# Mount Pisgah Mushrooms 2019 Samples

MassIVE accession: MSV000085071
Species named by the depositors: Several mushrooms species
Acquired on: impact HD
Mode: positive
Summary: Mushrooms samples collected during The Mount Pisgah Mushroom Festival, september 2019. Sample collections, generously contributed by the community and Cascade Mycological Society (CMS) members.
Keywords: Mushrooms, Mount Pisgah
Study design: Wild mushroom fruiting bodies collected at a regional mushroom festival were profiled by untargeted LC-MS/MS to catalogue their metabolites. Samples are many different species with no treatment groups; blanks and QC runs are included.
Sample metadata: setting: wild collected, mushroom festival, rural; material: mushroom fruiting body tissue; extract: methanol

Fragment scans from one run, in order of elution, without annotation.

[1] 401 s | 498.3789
m/z,I(rel)
236.1337,1.00
498.3752,0.77
480.3625,0.12
237.1380,0.10
144.0787,0.07
191.1615,0.05
262.2392,0.03
457.2313,0.03
337.2620,0.03
481.3724,0.03
253.1823,0.03
495.3382,0.02
95.0552,0.02
238.1363,0.02
137.1078,0.02
121.0749,0.01
162.0894,0.01
338.2699,0.01
393.2913,0.01
218.1201,0.01
154.9865,0.01
365.0926,0.01
163.1275,0.01
192.1628,0.01
245.2097,0.01
81.0405,0.01

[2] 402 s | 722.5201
m/z,I(rel)
722.5200,1.00
482.3044,0.01

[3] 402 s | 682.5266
m/z,I(rel)
262.2390,1.00
276.2555,0.37
502.4588,0.27
263.2420,0.22
245.2112,0.16
504.4748,0.14
258.2279,0.13
503.4609,0.11
280.2502,0.11
682.5250,0.10
277.2593,0.09
259.2311,0.08
354.2924,0.08
520.4719,0.06
324.2794,0.05
294.2652,0.05
133.0761,0.05
135.0933,0.05
490.4607,0.04
147.0939,0.04
161.1136,0.04
340.2755,0.03
191.1612,0.03
521.4755,0.03
244.2144,0.03
233.2106,0.03
505.4770,0.03
108.0549,0.03
355.2926,0.03
336.2780,0.03
248.2224,0.03
246.2158,0.03
240.2208,0.02
679.4999,0.02
109.0753,0.02
264.2493,0.02

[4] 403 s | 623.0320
m/z,I(rel)
623.0305,1.00
540.0029,0.84
477.9850,0.38
558.0139,0.34
393.9609,0.20
475.9873,0.17
455.9808,0.15
413.9729,0.12
415.9658,0.12
541.0038,0.08
331.9455,0.08
351.9517,0.07
289.9307,0.06
191.1599,0.05
329.9445,0.04
457.9767,0.04
373.9536,0.04

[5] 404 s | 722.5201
m/z,I(rel)
722.5197,1.00
706.5649,0.05
621.4849,0.05
599.4999,0.04
719.4662,0.03
719.5096,0.03
622.4876,0.02
446.3445,0.02
600.5031,0.02
707.5714,0.02
720.4769,0.02
629.4736,0.02
293.2032,0.01
120.9398,0.01
623.4907,0.01
263.2257,0.01
625.4277,0.01
337.2680,0.01
429.3361,0.01
306.2342,0.01
496.3199,0.01
496.3540,0.01
505.3374,0.01
482.3083,0.01
175.1133,0.01
708.5669,0.01
447.2827,0.01
365.0957,0.01
627.4665,0.01
236.1335,0.01
605.4543,0.01
621.4218,0.01
211.0736,0.01
589.4871,0.01
245.2097,0.01
317.1957,0.01

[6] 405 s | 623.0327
m/z,I(rel)
623.0308,1.00
540.0037,0.94
477.9852,0.36
558.0127,0.26
475.9861,0.18
455.9818,0.16
393.9611,0.15
413.9708,0.13
415.9644,0.10
351.9495,0.09
541.0040,0.09
331.9417,0.08
289.9313,0.06
457.9771,0.05
290.9129,0.04
353.9455,0.04

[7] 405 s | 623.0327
m/z,I(rel)
623.0311,1.00
540.0035,0.79
558.0161,0.31
477.9851,0.30
393.9623,0.18
455.9866,0.16
475.9876,0.16
413.9710,0.12
415.9683,0.11
541.0087,0.10
331.9428,0.07
351.9510,0.06
478.9830,0.05
457.9789,0.05
353.9462,0.04
289.9295,0.04
349.9548,0.04
290.9156,0.04
395.9596,0.04

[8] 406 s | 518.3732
m/z,I(rel)
361.1841,1.00
417.2482,0.53
305.1181,0.26
473.3122,0.24
362.1879,0.23
418.2524,0.16
184.0536,0.15
474.3168,0.09
433.2859,0.05
249.0538,0.04
363.1904,0.04
306.1217,0.03
104.0797,0.02
419.2581,0.02
337.2663,0.01
434.2920,0.01
124.9744,0.01
185.0567,0.01

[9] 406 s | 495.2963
m/z,I(rel)
495.2968,1.00
236.1338,0.29
463.2772,0.08
480.3626,0.05
337.2628,0.02
464.2793,0.02
237.1357,0.02
144.0789,0.01
253.1008,0.01
154.9915,0.01
315.1874,0.01
481.3757,0.01
137.1087,0.01
163.1283,0.01
245.2094,0.01
363.1837,0.01
365.0946,0.01
353.2396,0.01
410.2863,0.01
493.3665,0.01

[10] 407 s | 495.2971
m/z,I(rel)
495.2967,1.00
236.1337,0.42
480.3665,0.04
463.2793,0.04
144.0791,0.02
237.1393,0.02
337.2602,0.02
481.3680,0.01
184.0531,0.01
162.0890,0.01
338.2692,0.01
464.2817,0.01
154.9848,0.01
457.2289,0.01
263.2217,0.01
493.3468,0.01
81.0395,0.01
173.0017,0.01
343.2160,0.01
436.3751,0.01
218.1226,0.01
157.0781,0.01
357.1935,0.01
353.2465,0.01
365.0952,0.01
98.9565,0.01
407.2742,0.01
119.0616,0.01
393.2869,0.01
149.1094,0.01
131.0450,0.01
123.0936,0.01
394.2956,0.01
130.0606,0.01
205.1832,0.01
109.0732,0.01

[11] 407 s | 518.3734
m/z,I(rel)
361.1835,1.00
417.2488,0.47
305.1192,0.28
362.1875,0.27
184.0544,0.19
473.3139,0.17
418.2521,0.14
474.3163,0.07
433.2877,0.06
306.1229,0.06
249.0528,0.05
104.0810,0.03
363.1935,0.03
337.2647,0.03
434.2902,0.02
185.0592,0.02
419.2529,0.01
518.3718,0.01
515.3495,0.01

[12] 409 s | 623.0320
m/z,I(rel)
623.0308,1.00
540.0033,0.84
477.9855,0.31
558.0151,0.25
393.9637,0.19
475.9908,0.16
455.9820,0.14
415.9671,0.12
541.0083,0.09
413.9711,0.08
331.9441,0.08
351.9521,0.06
373.9557,0.05
395.9618,0.05
191.1596,0.05
289.9337,0.05
457.9787,0.04
269.9255,0.04
352.9323,0.04
290.9121,0.04

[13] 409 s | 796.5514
m/z,I(rel)
184.0537,1.00
796.5544,0.11
793.6765,0.11
793.5431,0.09
185.0585,0.07
794.6817,0.06
207.9819,0.06
457.2268,0.06
794.5461,0.05
530.4362,0.05
792.6777,0.04
236.1311,0.04
794.6061,0.04
776.5967,0.03
780.5577,0.03
611.4653,0.02
497.2861,0.02
514.3726,0.02
778.6232,0.02
613.4770,0.02
711.5217,0.02
780.4783,0.02
186.0599,0.02
705.5276,0.02
498.3750,0.02
706.5234,0.02
124.9751,0.02
573.4939,0.02
778.5771,0.02
497.3627,0.01
500.3969,0.01
365.1006,0.01
779.6296,0.01
775.5981,0.01
86.0674,0.01
512.3533,0.01

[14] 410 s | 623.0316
m/z,I(rel)
623.0300,1.00
540.0032,0.94
558.0148,0.32
477.9850,0.31
475.9907,0.18
393.9621,0.18
455.9839,0.16
415.9647,0.13
541.0080,0.11
331.9431,0.08
413.9716,0.07
289.9340,0.07
351.9505,0.07
353.9478,0.06
478.9828,0.06
269.9230,0.05
559.0179,0.05
290.9165,0.04

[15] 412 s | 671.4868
m/z,I(rel)
671.4863,1.00
335.2103,0.18
571.4714,0.07
669.4714,0.06
391.2380,0.06
336.2131,0.04
337.2636,0.04
572.4709,0.04
317.2370,0.03
191.1589,0.02
561.3713,0.02
668.4602,0.02
337.2271,0.02
319.2133,0.02
392.2406,0.02
575.4943,0.02
365.0974,0.02
393.2482,0.01
163.1269,0.01
317.2012,0.01
121.0777,0.01
277.1284,0.01
669.4109,0.01
208.1857,0.01
531.3592,0.01
225.0934,0.01
573.4824,0.01
149.1105,0.01
515.4449,0.01
545.3894,0.01
543.3677,0.01
123.0535,0.01
173.1122,0.01
147.0948,0.01
338.2654,0.01
133.0804,0.01

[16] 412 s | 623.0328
m/z,I(rel)
623.0323,1.00
540.0043,0.85
477.9867,0.31
558.0154,0.23
475.9885,0.18
393.9641,0.12
413.9710,0.11
455.9843,0.11
415.9653,0.10
331.9405,0.08
541.0058,0.07
351.9568,0.05
457.9760,0.04
269.9231,0.04
353.9448,0.04
191.1607,0.04
289.9340,0.04
395.9618,0.04
478.9826,0.04

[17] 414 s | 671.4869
m/z,I(rel)
671.4874,1.00
335.2104,0.12
208.1888,0.08
391.2365,0.06
336.2142,0.03
337.2635,0.02
669.4711,0.02
492.4771,0.01
531.3684,0.01
571.4712,0.01
226.2005,0.01
392.2416,0.01
669.5208,0.01
313.2631,0.01
668.4907,0.01
196.1882,0.01
209.1924,0.01
337.2303,0.01
507.4074,0.01
467.3652,0.01
359.0164,0.01
573.4815,0.01
338.2624,0.01
139.0876,0.01
248.2218,0.01
333.1949,0.01
572.3975,0.01
575.5051,0.01
163.1290,0.01
572.4686,0.01
545.3911,0.01
544.3638,0.01
197.2010,0.01
531.4360,0.01
99.0532,0.01

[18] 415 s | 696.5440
m/z,I(rel)
597.4862,1.00
276.2555,0.42
598.4911,0.31
262.2389,0.24
599.4982,0.14
516.4766,0.11
277.2586,0.10
541.4598,0.09
523.4463,0.09
694.5253,0.08
337.2629,0.07
259.2287,0.07
261.2076,0.05
517.4765,0.05
263.2383,0.05
258.2307,0.05
245.2111,0.05
518.4885,0.05
696.5387,0.04
175.1267,0.04
354.2896,0.04
542.4676,0.04
95.0579,0.04
161.1110,0.04
233.2115,0.04
133.0780,0.04
600.4998,0.03
154.9891,0.03
280.2527,0.03
317.2397,0.03
294.2672,0.03
534.4896,0.03
137.1099,0.03
272.2454,0.03
172.9991,0.03
105.0425,0.03

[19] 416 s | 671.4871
m/z,I(rel)
671.4869,1.00
335.2098,0.12
391.2379,0.04
208.1892,0.04
336.2133,0.02
337.2644,0.02
392.2443,0.02
531.3605,0.01
337.2262,0.01
571.4681,0.01
669.4814,0.01
333.1931,0.01
209.1909,0.01
571.3961,0.01
338.2707,0.01
393.2536,0.01
339.2711,0.01
235.1143,0.01

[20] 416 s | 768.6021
m/z,I(rel)
768.6010,1.00
474.3750,0.84
750.5912,0.81
751.5954,0.40
732.5828,0.39
668.5140,0.31
628.4793,0.30
752.6013,0.27
475.3802,0.27
236.1339,0.23
733.5833,0.18
766.6619,0.18
766.5773,0.15
456.3622,0.15
629.4811,0.14
669.5153,0.14
734.5971,0.14
512.3553,0.12
753.6143,0.11
494.3458,0.10
513.3587,0.08
118.0604,0.08
685.5098,0.07
430.2765,0.05
144.0796,0.05
670.5111,0.04
502.4108,0.04
495.3501,0.04
720.5818,0.04
613.4818,0.04
124.0147,0.04
390.2453,0.04
765.5653,0.04
184.0531,0.04
589.4789,0.04
337.2618,0.04

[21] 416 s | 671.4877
m/z,I(rel)
671.4867,1.00
335.2098,0.13
391.2389,0.06
337.2646,0.02
336.2132,0.02
669.4724,0.02
531.3600,0.02
392.2443,0.01
333.1955,0.01
337.2219,0.01
571.3961,0.01
557.3744,0.01
338.2644,0.01
571.4720,0.01
208.1890,0.01
393.2502,0.01

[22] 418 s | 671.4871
m/z,I(rel)
671.4862,1.00
335.2100,0.13
669.4720,0.11
391.2378,0.06
531.3621,0.02
336.2114,0.02
337.2635,0.02
392.2417,0.01
333.1927,0.01
557.3802,0.01
575.5007,0.01
191.1637,0.01
571.3947,0.01
389.2236,0.01
338.2693,0.01
337.2235,0.01
393.2546,0.01
95.0563,0.01
545.3835,0.01

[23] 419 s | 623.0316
m/z,I(rel)
623.0327,1.00
540.0025,0.86
477.9864,0.30
558.0174,0.26
393.9632,0.21
455.9810,0.19
475.9901,0.18
413.9720,0.15
541.0059,0.10
331.9442,0.10
415.9647,0.09
289.9322,0.06
620.4440,0.06
351.9484,0.06
373.9549,0.04

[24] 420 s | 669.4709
m/z,I(rel)
669.4705,1.00
333.1940,0.14
389.2230,0.04
337.2666,0.04
667.4563,0.04
335.2104,0.04
334.1996,0.04
622.0359,0.03
365.0966,0.02
191.1602,0.02
575.5123,0.02
107.0584,0.01
666.5316,0.01
390.2235,0.01
135.0958,0.01
340.2829,0.01
299.2525,0.01
369.2082,0.01
109.0742,0.01
531.3934,0.01
338.2754,0.01
353.2197,0.01
152.0619,0.01
243.1985,0.01
93.0412,0.01
153.1083,0.01
392.2481,0.01
295.2070,0.01
315.2207,0.01
181.0640,0.01
277.2049,0.01
351.2414,0.01
251.1128,0.01
393.2622,0.01
275.1867,0.01
299.1897,0.01

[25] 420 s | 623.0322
m/z,I(rel)
623.0306,1.00
540.0032,0.85
477.9839,0.30
558.0132,0.25
393.9629,0.16
475.9897,0.16
413.9734,0.11
455.9816,0.10
415.9678,0.09
331.9443,0.07
541.0122,0.07
457.9755,0.06
289.9308,0.05
191.1610,0.05
351.9499,0.04
373.9532,0.04
621.4272,0.04
274.9156,0.04

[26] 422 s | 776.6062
m/z,I(rel)
758.5958,1.00
759.5997,0.57
184.0539,0.28
496.3607,0.22
337.2640,0.20
498.3753,0.17
760.6023,0.17
342.2910,0.15
236.1334,0.07
499.3796,0.06
497.3630,0.06
360.3006,0.05
338.2680,0.05
324.2801,0.04
480.3641,0.04
343.2962,0.04
597.4899,0.04
756.5559,0.04
776.6025,0.03
761.6061,0.03
478.3465,0.03
306.2692,0.03
773.4199,0.03
589.4778,0.02
757.5642,0.02
598.4854,0.02
365.1003,0.02
325.2838,0.02
520.3004,0.02
144.0779,0.02
773.5739,0.02
86.0302,0.02
104.0437,0.01
686.5100,0.01
102.0281,0.01
185.0551,0.01

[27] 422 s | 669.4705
m/z,I(rel)
669.4719,1.00
333.1955,0.12
389.2228,0.04
622.0285,0.04
334.1983,0.03
365.0939,0.03
391.2392,0.03
337.2671,0.03
667.4598,0.02
335.2025,0.02
666.5171,0.01
97.0738,0.01
535.9415,0.01
105.0433,0.01
313.2592,0.01
191.1608,0.01
417.2753,0.01
667.5211,0.01
666.4682,0.01
667.4124,0.01
336.2094,0.01
171.0818,0.01
359.2462,0.01
101.0454,0.01
221.0988,0.01
623.0299,0.01
297.1752,0.01
95.0620,0.01
262.2408,0.01
123.0925,0.01
323.1870,0.01
339.2801,0.01
277.1996,0.01
338.2663,0.01
390.2264,0.01
373.2245,0.01

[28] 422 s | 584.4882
m/z,I(rel)
584.4868,1.00
236.1340,0.78
566.4767,0.21
237.1367,0.09
567.4844,0.07
144.0802,0.03
365.0943,0.03
200.1105,0.02
281.2810,0.02
149.1112,0.02
123.0556,0.02
282.2642,0.02
81.0392,0.02
366.1172,0.02
299.2974,0.02
581.3596,0.01
95.0589,0.01
582.9013,0.01
423.3755,0.01
582.3974,0.01
568.4909,0.01
122.0730,0.01
187.1305,0.01
283.1423,0.01
155.0554,0.01
558.0133,0.01
569.4827,0.01
94.0390,0.01
218.1211,0.01
522.4873,0.01

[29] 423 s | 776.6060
m/z,I(rel)
758.5955,1.00
759.5994,0.57
184.0539,0.28
496.3600,0.19
498.3764,0.14
760.6033,0.14
337.2661,0.07
236.1337,0.06
497.3633,0.05
499.3780,0.05
342.2916,0.05
480.3641,0.03
756.5588,0.03
478.3501,0.03
761.6028,0.03
185.0589,0.03
276.2552,0.03
360.3013,0.02
530.4889,0.02
324.2790,0.02
589.4872,0.02
548.5026,0.02
597.4847,0.02
776.6100,0.02
481.3660,0.01
277.2588,0.01
773.4216,0.01
365.1005,0.01
774.5553,0.01
757.5608,0.01
598.4920,0.01
338.2684,0.01
500.3831,0.01
237.1362,0.01

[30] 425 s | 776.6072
m/z,I(rel)
758.5961,1.00
759.6001,0.52
496.3600,0.18
498.3754,0.16
760.6038,0.13
184.0536,0.06
276.2547,0.06
497.3633,0.05
236.1340,0.05
499.3801,0.05
480.3634,0.03
530.4894,0.03
548.4986,0.03
761.6057,0.02
478.3503,0.02
776.6065,0.02
710.5624,0.02
277.2578,0.02
549.5072,0.01
368.3085,0.01
531.4969,0.01
144.0783,0.01
532.5028,0.01
272.2426,0.01
259.2275,0.01

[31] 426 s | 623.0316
m/z,I(rel)
623.0328,1.00
540.0038,0.86
477.9858,0.32
558.0149,0.24
475.9872,0.15
455.9823,0.14
541.0073,0.14
415.9640,0.12
393.9621,0.11
413.9677,0.09
351.9507,0.07
331.9447,0.06
457.9753,0.06
353.9452,0.04
621.4406,0.04
373.9569,0.04

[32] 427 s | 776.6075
m/z,I(rel)
758.5960,1.00
759.5995,0.53
496.3606,0.18
498.3748,0.15
760.6027,0.13
236.1342,0.07
497.3625,0.06
499.3804,0.05
184.0536,0.05
276.2560,0.04
480.3653,0.03
478.3476,0.03
761.6037,0.02
776.6036,0.02
530.4878,0.01
144.0796,0.01
548.5020,0.01

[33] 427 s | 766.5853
m/z,I(rel)
766.5856,1.00
474.3757,0.53
750.5922,0.24
236.1342,0.18
748.5750,0.18
628.4792,0.17
749.5828,0.13
475.3795,0.12
751.5904,0.10
528.3533,0.08
629.4786,0.08
510.3428,0.07
752.5994,0.06
661.5106,0.06
764.6377,0.06
456.3653,0.06
732.5754,0.05
512.3511,0.05
763.5587,0.05
662.5117,0.05
237.1404,0.04
502.4064,0.04
733.5743,0.04
745.5855,0.03
476.3744,0.03
162.0920,0.03
498.3736,0.03
669.5150,0.03
764.5439,0.03
511.3402,0.03
630.4802,0.02
293.1984,0.02
668.5068,0.02
764.4905,0.02
494.3528,0.02
529.3440,0.02

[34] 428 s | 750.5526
m/z,I(rel)
750.5526,1.00
496.3191,0.01

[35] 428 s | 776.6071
m/z,I(rel)
758.5966,1.00
759.6003,0.56
496.3615,0.16
498.3762,0.15
760.6037,0.14
184.0538,0.13
497.3654,0.05
276.2556,0.05
236.1337,0.05
499.3795,0.05
480.3653,0.04
478.3488,0.04
761.6021,0.03
776.6055,0.02
530.4887,0.02
144.0784,0.02
277.2583,0.01
756.5663,0.01
481.3666,0.01
259.2280,0.01
531.4949,0.01
757.5681,0.01
272.2451,0.01
548.5004,0.01

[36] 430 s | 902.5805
m/z,I(rel)
599.5029,1.00
600.5066,0.44
220.0207,0.10
601.5105,0.09
818.5390,0.07
188.0721,0.07
263.2226,0.05
304.0677,0.04
286.0547,0.03
902.5767,0.03
819.5492,0.02
884.5693,0.02
866.5537,0.02
337.2642,0.02
250.0318,0.02
602.5115,0.01
206.0842,0.01
175.1278,0.01
268.0464,0.01
319.2549,0.01
245.2124,0.01
820.5428,0.01
152.0496,0.01
109.0744,0.01
123.0932,0.01
867.5604,0.01

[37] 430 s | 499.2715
m/z,I(rel)
236.1336,1.00
480.3628,0.19
237.1365,0.15
499.2700,0.09
481.3663,0.08
457.2254,0.04
144.0778,0.03
365.0907,0.03
95.0579,0.03
337.2661,0.02
238.1353,0.02
497.2348,0.02
436.3725,0.02
81.0380,0.02
311.1386,0.02
121.0742,0.02
497.3800,0.01
218.1234,0.01
366.0986,0.01
354.1800,0.01
120.9381,0.01
109.0760,0.01
140.0472,0.01
147.0573,0.01
159.0440,0.01

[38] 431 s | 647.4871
m/z,I(rel)
647.4854,1.00
335.2095,0.13
645.4739,0.07
391.2372,0.07
313.2610,0.03
335.2458,0.03
337.2651,0.03
365.0979,0.02
336.2192,0.02
507.3589,0.02
393.2527,0.02
314.2656,0.02
337.2207,0.01
191.1606,0.01
394.2541,0.01
628.5040,0.01
121.0760,0.01
597.4924,0.01
339.2787,0.01
479.2056,0.01
615.4935,0.01
149.1100,0.01
307.2538,0.01
163.1256,0.01
509.3166,0.01
333.2027,0.01
644.4494,0.01
610.4767,0.01
177.1475,0.01
261.2020,0.01
587.5064,0.01
521.3804,0.01
93.0430,0.01
343.1916,0.01
319.2605,0.01
334.1985,0.01

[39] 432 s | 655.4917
m/z,I(rel)
655.4915,1.00
319.2143,0.05
375.2433,0.02
337.2660,0.02
653.4741,0.02
320.2125,0.01
338.2742,0.01
261.2084,0.01
486.2890,0.01
301.2010,0.01
376.2456,0.01
365.0942,0.01
357.1945,0.01
653.4018,0.01
652.5027,0.01
559.4645,0.01
191.1621,0.01
615.5043,0.01
335.2468,0.01

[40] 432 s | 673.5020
m/z,I(rel)
673.5024,1.00
335.2101,0.14
391.2373,0.04
671.4846,0.04
336.2110,0.02
365.0934,0.02
339.2756,0.01
337.2593,0.01
261.2066,0.01
149.1093,0.01
533.3715,0.01
191.1587,0.01
337.2207,0.01
618.5162,0.01
393.2510,0.01
670.4691,0.01
145.0794,0.01
392.2461,0.01
533.4619,0.01
671.5856,0.01
95.0593,0.01
333.1868,0.01
597.4831,0.01
163.1255,0.01
586.5468,0.01
173.1122,0.01
655.5071,0.01
365.2214,0.01
615.4836,0.01
132.0798,0.01
237.0936,0.01
575.5002,0.01
99.0515,0.01
671.3534,0.01
192.1612,0.01
585.5365,0.01
